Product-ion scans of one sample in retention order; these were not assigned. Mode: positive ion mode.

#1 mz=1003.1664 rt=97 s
104.1055 (1), 184.0724 (1), 459.2470 (2), 478.3345 (1), 479.3280 (1), 494.7972 (1), 496.3394 (18), 497.3413 (6), 510.3513 (1), 518.3226 (9), 519.3248 (3), 755.4904 (1), 991.6718 (60), 992.6766 (58), 993.6732 (4), 993.7350 (1), 999.9566 (1), 1003.1600 (100)

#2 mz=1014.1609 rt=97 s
104.1071 (3), 459.2489 (24), 460.2516 (5), 518.3220 (100), 519.3234 (43), 1014.1595 (91)

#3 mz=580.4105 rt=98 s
184.0727 (33), 497.3460 (1), 504.3471 (4), 522.3561 (100)

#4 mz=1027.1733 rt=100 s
104.1058 (1), 459.2504 (3), 460.2525 (1), 485.2693 (1), 496.3389 (2), 518.3187 (39), 519.3253 (12), 520.3224 (1), 544.3381 (12), 545.3386 (4), 599.4459 (1), 991.6829 (3), 1013.6512 (55), 1014.6597 (42), 1015.6514 (2), 1015.6851 (1), 1017.6764 (2), 1023.8879 (1), 1027.1635 (100)

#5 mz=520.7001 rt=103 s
86.0966 (5), 104.1068 (19), 124.9995 (4), 146.9818 (4), 184.0726 (100), 313.2735 (3), 315.2821 (3), 459.2472 (17), 460.2531 (15), 461.2539 (55), 478.3246 (2), 485.2644 (12), 486.2677 (3), 496.3390 (45), 497.3434 (10), 502.3307 (25), 504.3441 (4), 518.3229 (46), 518.6772 (3)

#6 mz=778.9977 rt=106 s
104.1079 (4), 339.2941 (2), 459.2442 (15), 459.2610 (4), 485.2636 (12), 504.3458 (6), 518.3284 (100), 519.3179 (6), 522.3664 (5), 544.3359 (56), 545.3347 (2), 546.3668 (2), 616.1627 (2), 616.1737 (5), 616.1855 (2), 617.1656 (9), 617.1933 (19), 618.1751 (5), 675.1993 (4), 719.2999 (6), 719.3419 (1), 778.9909 (70)

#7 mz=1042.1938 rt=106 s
104.1063 (1), 184.0679 (1), 485.2674 (2), 486.2574 (1), 496.3415 (3), 497.3390 (1), 518.3261 (3), 519.3238 (2), 520.3262 (2), 521.3434 (1), 522.3592 (9), 523.3586 (4), 544.3361 (8), 545.3470 (3), 546.3275 (1), 546.3502 (1), 976.5831 (1), 1017.6927 (15), 1018.6943 (12), 1019.6663 (1), 1038.8125 (1), 1038.8531 (1), 1039.6718 (16), 1040.6743 (15), 1042.1835 (100)

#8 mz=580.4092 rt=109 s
104.1072 (3), 184.0732 (11), 504.3466 (8), 522.3561 (100), 580.4095 (14)

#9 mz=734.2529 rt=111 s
557.1636 (1), 616.1774 (100), 674.2308 (22), 734.2574 (11)

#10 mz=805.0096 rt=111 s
104.1082 (2), 485.2639 (17), 486.2696 (1), 544.3377 (100), 545.3428 (4), 570.3557 (1), 616.1846 (1), 658.2198 (3), 805.0140 (29)

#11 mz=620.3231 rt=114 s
104.1058 (2), 184.0727 (12), 321.2112 (1), 341.2709 (1), 342.2677 (2), 441.2018 (1), 445.1950 (1), 445.2144 (1), 457.2074 (2), 501.2185 (1), 501.2406 (1), 504.2778 (4), 522.3566 (1), 560.3027 (5), 561.3005 (1), 618.3768 (1), 620.3318 (100)

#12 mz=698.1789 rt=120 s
184.0712 (1), 473.2574 (1), 498.1458 (1), 521.1416 (12), 532.3369 (2), 533.2183 (1), 579.1497 (2), 580.3550 (3), 594.1697 (19), 638.1608 (100), 656.1742 (14), 698.1822 (66)

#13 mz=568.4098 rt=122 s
104.1071 (3), 184.0727 (12), 492.3447 (8), 510.3570 (100), 568.4104 (15)

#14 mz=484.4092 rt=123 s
88.1107 (1), 89.0586 (3), 90.0650 (1), 91.0629 (1), 133.0858 (3), 134.0896 (3), 135.0895 (1), 177.1118 (2), 178.1185 (1), 179.1187 (1), 195.1170 (1), 196.1243 (2), 239.1422 (1), 240.1421 (1), 283.1746 (8), 284.1773 (20), 285.1810 (21), 383.3410 (1), 426.3146 (1), 467.3374 (1), 467.3844 (14), 484.4112 (100)

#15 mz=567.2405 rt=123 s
59.0623 (11), 104.1095 (1), 403.3071 (4), 441.1893 (1), 447.2712 (3), 447.2921 (3), 473.2732 (2), 508.2516 (3), 508.3831 (5), 509.3695 (2), 509.3783 (4), 509.4004 (1), 523.3675 (2), 525.2226 (4), 526.2354 (20), 534.3381 (1), 565.5502 (2), 567.2366 (100)

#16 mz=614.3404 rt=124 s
89.0598 (7), 104.1068 (3), 133.0843 (15), 177.1109 (8), 183.2098 (2), 221.1357 (4), 265.1638 (4), 271.2619 (3), 283.1718 (2), 327.1950 (2), 371.2277 (3), 415.2538 (72), 451.2162 (20), 473.2653 (33), 495.2418 (2), 496.1414 (3), 496.1690 (3), 532.3361 (100), 551.3005 (2), 554.3239 (13), 555.1636 (21), 573.2153 (3), 597.4612 (28), 612.2128 (2), 612.5302 (4), 614.3398 (82)

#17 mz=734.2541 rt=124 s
557.1564 (1), 616.1766 (100), 674.2282 (28), 734.2527 (11)

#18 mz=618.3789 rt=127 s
88.1124 (35), 119.0854 (1), 397.1987 (1), 531.2785 (4), 559.1738 (2), 616.4125 (1), 618.3804 (100)

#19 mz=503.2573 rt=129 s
55.0570 (1), 57.0734 (1), 83.0516 (2), 88.1134 (1), 119.0848 (2), 129.0639 (2), 133.0659 (2), 135.0886 (1), 171.1205 (6), 175.0111 (2), 175.0229 (2), 227.0460 (6), 229.0062 (1), 257.0563 (4), 283.1084 (4), 313.1200 (34), 362.2751 (2), 369.1816 (3), 420.9799 (1), 447.1936 (41), 486.2792 (1), 501.7263 (2), 501.7459 (2), 503.2591 (100)

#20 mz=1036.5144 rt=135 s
119.0852 (2), 307.1247 (1), 397.2009 (5), 411.1771 (2), 489.2231 (2), 531.2721 (100), 546.3461 (2), 546.3640 (1), 547.2816 (2), 547.3557 (2), 548.2999 (52), 1036.5087 (63)

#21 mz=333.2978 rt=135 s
59.0591 (16), 89.0643 (6), 91.0526 (9), 133.0859 (7), 135.0650 (7), 148.0386 (7), 151.0918 (100), 297.2131 (5), 298.1275 (21), 316.1427 (11), 316.1753 (22), 316.2644 (16), 333.2935 (33)

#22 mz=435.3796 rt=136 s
59.0616 (21), 80.9449 (1), 80.9529 (1), 119.0804 (1), 135.0781 (1), 147.0165 (1), 159.0177 (1), 165.0273 (2), 165.0374 (1), 177.1015 (1), 183.0401 (2), 183.0522 (2), 229.0021 (7), 229.0225 (1), 295.2033 (5), 347.2927 (2), 347.3095 (1), 350.1745 (3), 353.1428 (3), 353.1698 (1), 353.2277 (1), 375.2185 (1), 377.2049 (3), 377.2767 (1), 379.1003 (2), 394.2583 (1), 435.3792 (100)

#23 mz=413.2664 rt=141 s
59.0604 (2), 133.0647 (3), 301.1458 (8), 372.2020 (3), 395.3828 (2), 396.1999 (2), 413.2701 (100)

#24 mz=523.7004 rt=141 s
86.0968 (3), 104.1074 (23), 124.9980 (5), 166.0619 (2), 184.0725 (100), 258.1086 (4), 341.3045 (8), 447.2867 (4), 506.3605 (64)

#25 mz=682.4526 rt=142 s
104.1066 (6), 203.0072 (1), 262.0774 (2), 459.2210 (1), 506.2936 (3), 506.3186 (2), 543.3255 (1), 543.3495 (3), 552.5717 (1), 554.3358 (45), 554.8484 (2), 562.3237 (6), 605.1935 (4), 622.1740 (1), 622.2742 (2), 622.3360 (100), 623.3336 (2), 661.1914 (1), 664.2662 (2), 682.4594 (18)

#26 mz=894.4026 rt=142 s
487.2854 (2), 488.2971 (1), 546.3525 (12), 547.3530 (4), 548.3426 (2), 562.3230 (2), 594.1589 (5), 594.1849 (2), 616.1759 (100), 617.1738 (2), 638.1584 (29), 656.1621 (4), 656.1943 (2), 894.3980 (55)

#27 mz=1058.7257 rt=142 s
487.2817 (2), 524.3688 (15), 525.3743 (2), 526.3724 (1), 546.3471 (8), 627.4614 (1), 797.0283 (1), 895.4143 (1), 1047.7373 (74), 1048.7455 (4), 1048.7897 (1), 1055.3486 (1), 1058.7222 (100)

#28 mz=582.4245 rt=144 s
104.1073 (3), 184.0730 (11), 506.3605 (9), 524.3712 (100), 582.4250 (14)

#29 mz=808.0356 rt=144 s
104.1057 (1), 487.2794 (17), 546.3528 (100), 547.3574 (3), 808.0333 (32)

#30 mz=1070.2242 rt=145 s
487.2776 (19), 488.2784 (5), 546.3519 (88), 547.3558 (34), 1070.2198 (100)

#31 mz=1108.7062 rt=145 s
104.1072 (10), 524.3608 (4), 525.3631 (4), 526.3834 (3), 546.3535 (32), 547.3503 (7), 578.3989 (3), 627.4606 (6), 628.4737 (3), 1026.6138 (3), 1047.7463 (5), 1048.1643 (4), 1049.1564 (3), 1049.7045 (3), 1049.7452 (6), 1050.7477 (60), 1069.6895 (5), 1069.7336 (6), 1070.7263 (3), 1071.7252 (3), 1077.6997 (45), 1078.2067 (6), 1078.2487 (3), 1078.6823 (6), 1078.7123 (8), 1078.7643 (3), 1079.1831 (2), 1108.7080 (100)

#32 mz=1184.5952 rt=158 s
119.0850 (2), 263.1277 (1), 307.1181 (2), 397.2019 (5), 411.1795 (2), 531.2751 (100), 548.3019 (18), 637.3036 (4), 654.3336 (2), 1184.6036 (49)

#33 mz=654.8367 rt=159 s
337.0247 (6), 393.0869 (5), 469.1198 (3), 525.1814 (16), 526.1863 (4), 581.2447 (55), 582.2485 (19), 637.3073 (100), 638.3122 (61), 654.8350 (2)

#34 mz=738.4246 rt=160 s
101.1068 (1), 102.0913 (2), 102.1275 (20), 525.1877 (1), 581.2427 (7), 637.3082 (21), 659.2889 (2), 738.4221 (100)

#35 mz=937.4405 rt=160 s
301.1410 (40), 659.2898 (95), 937.4427 (100)

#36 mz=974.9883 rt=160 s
525.1839 (1), 581.2438 (10), 582.2490 (2), 637.3077 (100), 638.3137 (12), 639.3123 (6), 640.3137 (2), 640.3473 (1), 641.3201 (1), 654.3309 (25), 655.3320 (3), 656.3379 (2), 659.2868 (71), 660.2934 (6), 966.4462 (4), 966.4727 (1)

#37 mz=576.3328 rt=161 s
119.0854 (24), 133.0630 (5), 135.0759 (1), 149.0269 (1), 184.0730 (7), 205.0863 (1), 235.1456 (2), 263.1282 (10), 279.1629 (1), 280.1658 (2), 307.1175 (4), 397.2021 (12), 411.1843 (6), 517.3029 (2), 531.2762 (100), 558.3923 (3), 558.4274 (2), 576.3293 (88)

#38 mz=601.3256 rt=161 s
71.0619 (19), 119.0848 (2), 133.0878 (2), 315.1469 (5), 533.2766 (26), 601.3234 (100)

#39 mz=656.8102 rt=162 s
337.0235 (3), 338.0247 (2), 393.0832 (2), 394.0905 (2), 471.1269 (1), 525.1785 (6), 526.1840 (4), 527.1835 (8), 581.2424 (26), 582.2496 (9), 583.2488 (37), 584.2487 (3), 616.1589 (1), 616.1824 (3), 637.3062 (76), 638.3122 (4), 639.3118 (100), 640.3180 (15), 648.3006 (2), 654.3353 (12), 656.8112 (30)

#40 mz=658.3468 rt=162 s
527.1899 (2), 528.1759 (1), 528.1977 (2), 529.1939 (3), 581.2337 (2), 582.2474 (5), 583.2480 (4), 584.2524 (10), 585.2552 (25), 599.3462 (1), 616.1799 (4), 617.1765 (66), 637.3003 (4), 637.3239 (2), 638.1487 (2), 638.3088 (13), 639.3107 (12), 640.3105 (8), 641.3182 (100), 654.3514 (1), 655.3214 (3), 656.3222 (1), 656.3438 (1), 658.3391 (45)

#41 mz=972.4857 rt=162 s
525.1800 (1), 581.2428 (11), 582.2479 (1), 637.3058 (100), 638.3115 (10), 654.3329 (40), 655.3360 (3), 972.4827 (35)

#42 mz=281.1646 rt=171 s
57.0724 (1), 121.0273 (4), 122.0320 (4), 123.0308 (2), 123.0416 (1), 149.0219 (59), 150.0252 (86), 151.0272 (100), 151.0693 (1), 203.0509 (1), 205.0835 (4), 206.0898 (10), 207.0917 (23), 281.1655 (32)

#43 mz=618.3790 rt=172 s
88.0745 (1), 88.1123 (25), 119.0843 (1), 263.1268 (1), 397.1908 (1), 499.1458 (1), 500.1596 (1), 501.2850 (2), 501.3180 (1), 531.2743 (5), 545.1567 (1), 559.1689 (9), 560.3742 (4), 616.2427 (1), 618.3711 (100)

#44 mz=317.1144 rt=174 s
59.0615 (2), 98.9730 (2), 102.0912 (2), 128.9521 (6), 168.9440 (1), 187.1534 (1), 187.9149 (1), 189.0601 (1), 210.9935 (2), 212.0919 (1), 240.1297 (2), 246.2390 (2), 256.9637 (19), 257.2574 (1), 258.1263 (1), 258.2456 (4), 275.1516 (5), 275.1660 (4), 281.2590 (1), 282.2041 (1), 282.2441 (2), 299.0795 (1), 299.1686 (3), 300.1467 (2), 300.1825 (1), 300.2070 (1), 300.2363 (2), 317.1164 (100)

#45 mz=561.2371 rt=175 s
104.1063 (1), 105.1102 (1), 356.3160 (1), 501.3022 (2), 502.2987 (12), 561.2368 (100)

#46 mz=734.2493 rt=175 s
616.1787 (100), 632.1741 (1), 638.1586 (4), 674.2321 (25), 734.2501 (15)

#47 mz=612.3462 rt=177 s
74.0963 (9), 263.2671 (1), 279.2260 (7), 284.9955 (2), 311.2772 (2), 317.2609 (1), 320.1270 (2), 356.0696 (3), 357.0532 (2), 428.9769 (1), 435.3452 (2), 457.0135 (4), 487.0592 (5), 510.1519 (3), 539.2403 (2), 539.2843 (3), 552.1779 (1), 553.2582 (13), 559.4584 (1), 568.2643 (2), 577.4518 (2), 577.4729 (7), 577.5019 (5), 595.4535 (2), 595.4650 (3), 595.4862 (6), 595.5149 (4), 612.3437 (100)

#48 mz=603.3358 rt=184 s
59.0631 (4), 73.0758 (1), 184.0704 (2), 192.9282 (1), 229.0029 (3), 435.1696 (11), 521.2645 (3), 543.3770 (1), 545.2638 (1), 545.2896 (2), 585.4224 (1), 603.3320 (100)

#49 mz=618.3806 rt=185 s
88.0755 (1), 88.1119 (27), 119.0842 (1), 263.1380 (1), 500.1595 (1), 531.2777 (7), 545.1569 (2), 557.1613 (1), 558.1559 (1), 558.1784 (1), 559.1688 (13), 618.3744 (100)

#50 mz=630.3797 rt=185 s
83.0888 (1), 100.1121 (12), 119.0828 (6), 133.0655 (1), 158.9007 (1), 220.1795 (1), 220.9136 (1), 221.1738 (1), 237.1597 (1), 263.1266 (3), 277.1191 (1), 307.1283 (2), 370.3431 (1), 397.2029 (4), 411.1852 (2), 527.2299 (3), 527.2500 (1), 531.2754 (40), 545.2670 (3), 586.2491 (1), 586.2812 (1), 607.3187 (1), 607.3447 (1), 612.1544 (1), 630.3779 (100)

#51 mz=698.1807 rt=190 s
498.1567 (2), 521.1403 (11), 550.1797 (1), 579.1484 (1), 594.1691 (18), 638.1599 (100), 656.1713 (14), 698.1816 (69)

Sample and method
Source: Mus musculus
Run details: time: 24 weeks of age; strain: C57BL/6; material: plasma; treatment: control diet
Dataset: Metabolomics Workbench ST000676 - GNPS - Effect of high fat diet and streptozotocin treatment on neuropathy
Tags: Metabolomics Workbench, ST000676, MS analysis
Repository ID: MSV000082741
